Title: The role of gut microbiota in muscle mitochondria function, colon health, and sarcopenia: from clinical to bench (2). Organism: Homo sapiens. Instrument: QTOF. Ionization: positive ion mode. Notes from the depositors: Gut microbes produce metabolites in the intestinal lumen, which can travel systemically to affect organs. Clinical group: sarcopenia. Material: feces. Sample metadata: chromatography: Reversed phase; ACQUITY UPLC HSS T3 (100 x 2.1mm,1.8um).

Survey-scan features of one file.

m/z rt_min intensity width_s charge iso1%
266.1 3.79 2.0e3 4 1 17
99.0 3.81 2.6e4 3 - -
652.4 3.82 7.8e3 2 1 27
657.4 3.82 2.7e3 2 1 25
99.0 3.85 2.5e4 6 - -
614.3 3.85 5.0e3 3 1 30
214.1 3.85 2.8e3 3 - -
134.1 3.88 4.3e3 3 - -
232.0 3.88 2.7e3 3 - -
616.3 3.89 1.8e5 4 1 28
257.1 3.90 2.5e3 3 - -
235.1 3.90 2.2e3 3 - -
696.4 3.91 4.0e3 2 1 27
339.2 3.94 6.7e3 3 1 14
614.3 3.98 1.5e4 3 1 25
922.0 3.99 1.2e5 4 - -
325.2 3.99 3.3e3 4 1 16
740.5 3.99 2.1e3 2 1 26
347.2 4.00 3.0e3 3 1 22
351.2 4.00 2.4e3 4 1 23
500.2 4.02 2.6e3 4 1 29
153.6 4.04 6.0e3 3 - -
498.2 4.05 5.6e4 3 1 20
306.1 4.05 2.4e3 3 - -
130.1 4.07 3.7e3 3 1 9
146.1 4.08 2.5e4 3 1 7
243.1 4.12 3.4e3 3 - -
337.2 4.14 2.0e3 5 1 22
182.1 4.15 2.0e3 2 - -
611.2 4.15 1.0e4 3 1 15
633.2 4.15 4.3e3 3 1 24
449.1 4.15 2.3e3 3 1 19
612.2 4.15 2.1e3 3 1 29
611.3 4.17 5.1e3 3 1 30
194.1 4.17 2.5e3 3 - -
335.2 4.20 1.2e5 1 1 23
140.1 4.20 2.1e4 3 1 8
99.0 4.20 1.8e4 23 - -
465.3 4.20 3.3e3 3 1 23
335.2 4.22 2.0e5 2 1 14
207.1 4.22 7.4e3 4 1 15
307.2 4.22 2.1e3 4 1 17
194.1 4.23 2.8e3 4 1 19
509.3 4.25 3.1e3 2 1 23
218.2 4.29 1.4e4 3 1 10
455.2 4.30 1.2e4 3 1 19
637.3 4.30 8.6e3 3 1 29
558.2 4.32 2.8e3 3 1 29
163.1 4.34 1.1e4 7 - -
474.4 4.34 8.5e3 3 1 20
185.1 4.35 7.0e4 7 1 5
492.4 4.35 9.3e3 3 1 25
107.1 4.35 4.3e3 8 - -
261.1 4.35 3.5e3 7 - -
89.1 4.36 3.9e3 8 - -
353.2 4.37 5.3e3 4 1 14
339.2 4.37 4.5e3 4 1 18
194.1 4.37 3.8e3 3 1 13
446.3 4.37 2.3e3 4 1 35
361.2 4.38 3.5e3 4 - -
448.3 4.40 1.3e5 3 1 19
430.3 4.40 4.5e3 3 1 25
262.2 4.40 3.5e3 3 1 15
470.3 4.42 1.7e4 3 1 21
281.0 4.42 4.3e3 3 1 10
339.2 4.44 4.4e3 2 - -
786.5 4.44 2.1e3 3 1 36
361.2 4.44 8.0e3 3 1 11
182.1 4.44 7.0e3 2 1 8
699.4 4.44 4.8e3 2 1 32
498.2 4.44 4.7e3 3 1 25
164.1 4.44 3.6e3 3 - -
492.4 4.45 8.3e3 3 1 24
237.2 4.46 2.1e4 1 1 17
355.2 4.46 2.0e3 3 1 19
237.2 4.48 3.9e4 2 1 9
178.1 4.48 1.1e4 3 1 10
259.1 4.48 7.0e3 3 1 11
177.1 4.48 5.0e3 4 - -
473.3 4.48 2.7e3 2 - -
448.3 4.49 3.8e5 3 1 25
611.3 4.51 9.6e3 5 1 27
314.2 4.52 6.6e3 6 1 17
492.4 4.53 1.1e4 1 1 43
361.2 4.53 4.1e3 3 1 16
182.1 4.53 3.9e3 3 1 10
164.1 4.53 2.3e3 3 - -
492.4 4.54 1.9e4 2 1 23
99.0 4.54 1.5e4 6 - -
430.3 4.59 7.3e4 1 1 26
430.3 4.60 1.0e5 3 1 19
305.2 4.60 4.0e3 4 1 22
770.5 4.60 2.8e3 3 1 40
229.1 4.61 7.9e3 4 1 10
319.2 4.61 3.4e3 3 1 23
181.0 4.61 3.3e3 4 - -
323.2 4.61 2.4e3 5 1 18
766.5 4.61 2.1e3 3 1 44
207.2 4.62 5.7e3 4 1 10
420.2 4.63 3.7e3 3 1 25
455.2 4.65 3.1e3 5 1 23
200.1 4.66 7.5e3 3 1 9
448.3 4.67 2.0e5 7 - -
450.3 4.67 3.9e3 5 - -
596.4 4.69 2.7e5 2 - -
593.3 4.69 4.1e4 5 1 24
595.4 4.71 1.0e6 3 1 35
617.3 4.72 1.6e4 6 1 29
625.4 4.72 6.0e3 2 - -
633.3 4.72 3.6e3 5 1 27
625.4 4.78 2.1e4 5 1 26
492.4 4.78 2.5e3 5 1 30
321.2 4.80 1.9e4 3 1 14
343.2 4.80 5.8e3 3 1 17
641.4 4.80 3.7e3 2 1 37
353.2 4.80 2.8e3 3 1 17
663.3 4.80 2.8e3 2 1 32
430.3 4.84 4.1e3 4 1 25
407.1 4.86 8.7e3 3 1 18
212.1 4.87 4.8e3 4 1 11
617.3 4.88 2.4e3 4 - -
446.3 4.88 1.1e4 3 1 23
335.2 4.89 7.2e3 3 1 15
210.1 4.89 6.0e3 3 1 7
389.2 4.89 3.2e3 3 1 21
207.1 4.93 3.2e3 4 1 21
439.2 4.94 2.3e5 4 1 18
625.4 4.96 7.4e4 4 1 27
591.3 4.98 3.6e3 5 1 32
416.4 4.99 4.3e3 5 1 29
448.3 5.05 2.3e4 4 1 22
481.3 5.07 2.1e3 3 1 26
432.3 5.10 2.2e4 6 1 19
414.3 5.11 2.3e4 3 1 21
353.2 5.12 4.1e3 3 1 20
446.3 5.13 7.6e4 5 1 19
307.1 5.14 3.4e4 3 1 7
243.1 5.14 8.8e3 3 1 7
329.1 5.14 2.4e3 3 - -
428.3 5.16 2.9e3 5 - -
600.3 5.20 1.4e5 3 1 26
300.7 5.20 2.0e3 4 - -
430.3 5.23 2.2e3 4 1 31
479.3 5.24 3.5e3 2 1 28
501.2 5.24 2.8e3 2 1 24
496.3 5.24 2.1e3 2 1 28
437.1 5.25 3.9e3 3 1 25
439.2 5.28 5.4e3 4 1 24
428.3 5.29 5.2e3 3 1 26
448.3 5.30 2.7e4 3 1 20
238.1 5.30 5.5e3 3 1 12
294.1 5.30 3.8e3 3 1 13
409.2 5.30 2.8e3 3 1 20
321.2 5.32 4.1e3 3 1 22
335.2 5.33 7.2e3 3 1 15
210.1 5.33 4.9e3 3 1 13
246.2 5.33 5.7e3 3 - -
389.2 5.33 3.3e3 3 1 16
481.3 5.36 8.4e3 3 1 20
503.3 5.36 4.4e3 3 1 26
498.3 5.36 2.4e3 3 1 26
549.3 5.37 5.8e4 3 1 24
490.4 5.37 4.8e4 4 1 21
488.3 5.38 8.8e3 3 1 20
922.0 5.40 9.6e4 14 - -
948.9 5.40 2.2e3 3 1 23
950.6 5.40 2.0e3 3 1 18
965.6 5.41 2.1e3 3 1 27
728.5 5.42 2.6e3 3 1 53
963.6 5.42 2.3e3 3 1 24
965.2 5.42 2.2e3 3 1 20
728.7 5.42 2.0e3 3 1 43
739.5 5.42 2.7e3 3 1 56
978.3 5.42 2.5e3 3 1 22
979.9 5.42 2.5e3 3 1 28
739.7 5.42 2.2e3 3 1 54
980.3 5.42 2.1e3 3 1 37
739.2 5.42 2.0e3 3 1 54
978.6 5.42 2.0e3 3 1 91
750.7 5.43 2.6e3 3 1 45
994.9 5.43 2.4e3 3 1 29
993.3 5.43 2.2e3 3 1 88
749.2 5.43 2.1e3 3 1 27
472.3 5.44 1.5e4 3 1 25
1007.6 5.44 3.2e3 3 1 25
760.2 5.44 3.2e3 3 1 66
994.6 5.44 2.9e3 3 1 26
750.5 5.44 2.7e3 3 1 62
992.9 5.44 2.6e3 3 1 24
1009.6 5.44 2.5e3 3 1 34
749.5 5.44 2.1e3 2 - -
761.5 5.45 2.9e3 3 1 61
761.7 5.45 2.9e3 3 1 42
1009.3 5.45 2.6e3 3 1 28
1008.0 5.45 2.2e3 3 1 85
760.5 5.45 2.2e3 3 - -
772.5 5.46 3.1e3 3 1 52
772.7 5.46 2.9e3 3 1 44
1022.3 5.46 2.8e3 3 1 23
1024.0 5.46 2.7e3 3 1 24
1022.6 5.46 2.5e3 3 1 75
1024.3 5.46 2.5e3 3 1 25
771.2 5.46 2.4e3 3 1 35
772.2 5.46 2.2e3 3 1 56
771.5 5.46 2.0e3 3 - -
783.5 5.47 3.7e3 3 1 44
1038.6 5.47 3.0e3 2 1 25
783.7 5.47 2.9e3 3 1 58
1037.3 5.47 2.5e3 2 1 67
782.2 5.47 2.5e3 3 1 33
1039.0 5.47 2.3e3 3 1 38
782.5 5.47 2.3e3 3 - -
783.2 5.47 2.2e3 3 1 61
1037.0 5.47 2.6e3 3 1 23
794.2 5.47 2.3e3 3 1 48
794.5 5.48 3.7e3 3 1 54
794.7 5.48 3.1e3 3 1 46
1051.6 5.48 2.9e3 2 1 26
793.2 5.48 2.8e3 3 1 28
804.5 5.48 2.6e3 3 1 76
1053.3 5.48 2.6e3 3 1 36
1053.6 5.48 2.3e3 3 1 28
793.5 5.48 2.3e3 3 - -
1052.0 5.48 2.1e3 3 1 82
805.5 5.49 3.5e3 3 1 48
805.7 5.49 2.6e3 3 1 49
1068.0 5.49 2.6e3 3 1 27
1066.3 5.49 2.3e3 3 1 25
804.3 5.49 2.3e3 3 1 31
1068.3 5.49 2.1e3 3 1 38
1066.7 5.49 2.0e3 3 1 79
816.5 5.50 2.9e3 3 1 54
1082.7 5.50 2.6e3 3 1 24
816.7 5.50 2.5e3 3 1 51
815.3 5.50 2.4e3 3 1 24
816.2 5.50 2.3e3 3 1 48
815.5 5.50 2.1e3 3 - -
490.4 5.51 2.5e5 5 1 25
827.5 5.51 2.9e3 3 1 51
1097.3 5.51 2.2e3 3 1 29
439.2 5.52 2.1e4 3 1 15
827.8 5.52 2.8e3 3 1 44
826.3 5.52 2.4e3 3 1 80
1097.7 5.52 2.4e3 3 1 32
837.3 5.52 2.0e3 3 1 31
838.5 5.52 2.6e3 3 1 59
838.8 5.52 2.5e3 3 1 54
849.5 5.53 2.5e3 3 1 61
849.8 5.53 2.4e3 3 1 55
860.5 5.54 2.6e3 3 1 50
860.8 5.54 2.4e3 3 1 48
859.5 5.54 2.1e3 3 1 78
859.3 5.54 2.0e3 3 1 81
871.8 5.55 2.7e3 3 1 50
871.5 5.55 2.5e3 3 1 53
882.8 5.56 2.3e3 3 1 48
882.5 5.57 2.4e3 3 1 51
534.4 5.57 6.0e3 4 1 28
347.1 5.57 4.2e3 3 1 17
893.5 5.57 2.5e3 3 1 58
893.8 5.57 2.4e3 3 1 48
904.6 5.58 2.1e3 3 1 54
904.8 5.58 2.0e3 3 1 53
915.6 5.58 2.0e3 3 1 57
915.8 5.59 2.1e3 3 1 50
128.0 5.64 2.7e3 3 - -
435.2 5.67 2.6e3 3 1 29
922.0 5.70 9.4e4 7 - -
379.3 5.71 5.1e3 5 1 24
333.1 5.76 1.7e4 4 1 12
226.2 5.80 2.8e3 3 1 18
266.2 5.80 2.1e3 3 - -
488.3 5.85 1.1e4 3 1 26
185.1 5.85 2.8e3 33 - -
99.0 5.91 1.0e4 30 - -
400.4 5.91 2.5e3 3 1 22
628.3 6.00 3.1e4 3 1 25
416.4 6.01 4.8e4 3 1 20
489.3 6.03 3.9e3 2 - -
488.3 6.07 1.9e5 4 1 23
532.4 6.11 3.4e3 4 1 26
355.2 6.18 2.5e3 3 1 14
227.1 6.22 1.1e5 5 1 6
87.0 6.22 5.0e4 5 1 3
333.2 6.22 4.0e3 3 - -
490.4 6.23 1.3e5 4 1 22
205.1 6.23 1.4e4 5 1 9
421.2 6.27 2.3e3 2 1 28
274.3 6.30 4.2e4 4 1 10
867.3 6.31 3.6e3 3 1 42
423.2 6.31 4.0e5 5 1 20
207.1 6.31 1.2e4 5 1 14
405.2 6.31 6.7e3 4 1 18
445.2 6.31 5.3e3 4 1 22
845.3 6.31 2.8e3 3 1 42
461.1 6.31 2.4e3 4 1 26
869.3 6.31 2.3e3 3 1 37
205.1 6.36 2.2e3 17 - -
318.3 6.36 3.9e4 2 1 14
488.3 6.38 3.0e3 9 - -
362.3 6.42 4.8e3 4 1 21
743.3 6.49 2.4e3 3 1 39
449.1 6.50 2.2e3 3 1 22
350.1 6.55 2.0e3 4 - -
490.4 6.59 3.1e4 3 1 21
472.3 6.59 1.7e4 3 1 24
250.2 6.60 4.1e3 10 1 12
228.2 6.64 6.7e3 9 1 14
422.1 6.64 4.6e3 2 1 17
437.1 6.65 5.2e4 3 1 16
459.1 6.65 6.8e3 3 1 18
207.1 6.65 3.9e3 3 1 15
475.3 6.65 2.0e3 2 1 22
492.3 6.79 4.2e3 3 1 22
292.2 6.87 3.7e4 3 1 16
359.2 6.90 2.0e3 3 1 19
319.2 6.91 3.0e3 3 1 19
261.1 6.99 2.6e3 3 1 20
451.2 7.15 4.6e3 3 1 22
473.1 7.15 3.7e3 3 1 22
302.3 7.23 4.1e4 4 1 13
346.3 7.27 7.9e3 3 1 17
288.3 7.33 4.1e3 4 1 17
415.2 7.35 5.9e3 3 1 23
437.2 7.35 2.6e3 3 1 21
99.0 7.40 8.7e3 27 - -
537.3 7.50 3.9e3 25 1 31
300.3 7.55 7.6e3 4 1 18
282.3 7.55 3.1e3 4 1 19
393.3 7.58 4.5e4 3 1 14
376.3 7.58 1.6e4 3 1 16
398.2 7.58 1.5e4 3 1 16
415.3 7.59 1.2e4 3 1 20
455.3 7.59 5.3e3 3 1 21
99.0 7.61 8.6e3 12 - -
803.5 7.65 2.9e4 2 1 41
391.3 7.65 2.3e4 3 1 19
413.3 7.65 1.0e4 3 1 18
798.6 7.65 3.6e3 2 1 45
373.3 7.65 3.5e3 3 1 25
888.5 7.65 2.1e3 2 1 59
432.2 7.71 6.0e4 2 - -
121.1 7.71 1.4e4 554 - -
119.1 7.73 6.7e3 3 1 11
851.4 7.73 3.2e3 2 1 46
415.2 7.73 1.2e5 3 1 16
437.2 7.73 3.4e4 3 1 16
433.2 7.73 1.2e4 3 1 12
453.2 7.73 1.1e4 3 1 16
281.1 7.73 2.7e3 3 - -
135.1 7.73 2.3e3 3 - -
406.3 7.79 2.2e3 3 1 28
799.5 7.79 2.1e3 2 1 48
302.3 7.80 7.1e3 5 1 14
99.0 7.83 8.0e3 5 - -
415.2 7.96 9.7e3 3 1 19
437.2 7.96 5.5e3 3 1 21
261.0 7.98 2.4e3 4 - -
317.1 7.99 2.6e4 4 1 12
440.3 7.99 2.3e3 7 1 19
99.0 8.09 7.6e3 5 - -
437.2 8.09 2.7e3 4 1 24
415.2 8.10 4.4e3 3 1 18
440.3 8.16 7.9e3 3 1 16
462.3 8.16 2.2e3 4 1 24
330.3 8.19 2.7e4 4 1 16
99.0 8.19 7.3e3 6 - -
374.4 8.22 7.8e3 4 1 19
785.6 8.30 1.2e4 2 1 41
807.6 8.30 7.1e3 3 1 36
357.3 8.30 3.4e3 3 1 21
415.3 8.36 2.6e3 4 1 29
420.3 8.37 8.9e3 3 1 33
875.7 8.37 4.1e3 3 - -
438.4 8.37 3.9e3 4 1 45
876.7 8.37 3.8e3 3 1 38
419.3 8.37 3.2e3 4 - -
99.0 8.42 6.8e3 10 - -
99.0 8.52 6.7e3 5 - -
99.0 8.55 6.5e3 2 - -
223.2 8.64 2.3e4 3 1 11
907.6 8.68 2.0e3 3 1 33
454.3 8.69 2.7e4 4 1 15
476.3 8.69 6.3e3 4 1 17
515.3 8.93 2.5e3 3 1 28
388.1 8.94 2.1e3 3 1 22
472.3 9.01 6.3e3 5 1 29
367.3 9.01 2.6e3 6 1 20
438.3 9.03 5.9e3 4 1 20
99.0 9.11 3.8e3 4 - -
99.0 9.14 3.9e3 2 - -
560.4 9.14 2.6e3 6 1 36
501.4 9.27 5.6e3 7 - -
443.4 9.27 4.7e3 6 1 28
425.3 9.27 2.5e3 5 1 31
185.1 9.30 3.3e3 62 1 11
99.0 9.35 2.5e3 18 - -
510.4 9.35 2.1e3 5 1 32
497.3 9.40 3.8e3 3 1 28
375.3 9.45 1.8e4 3 1 14
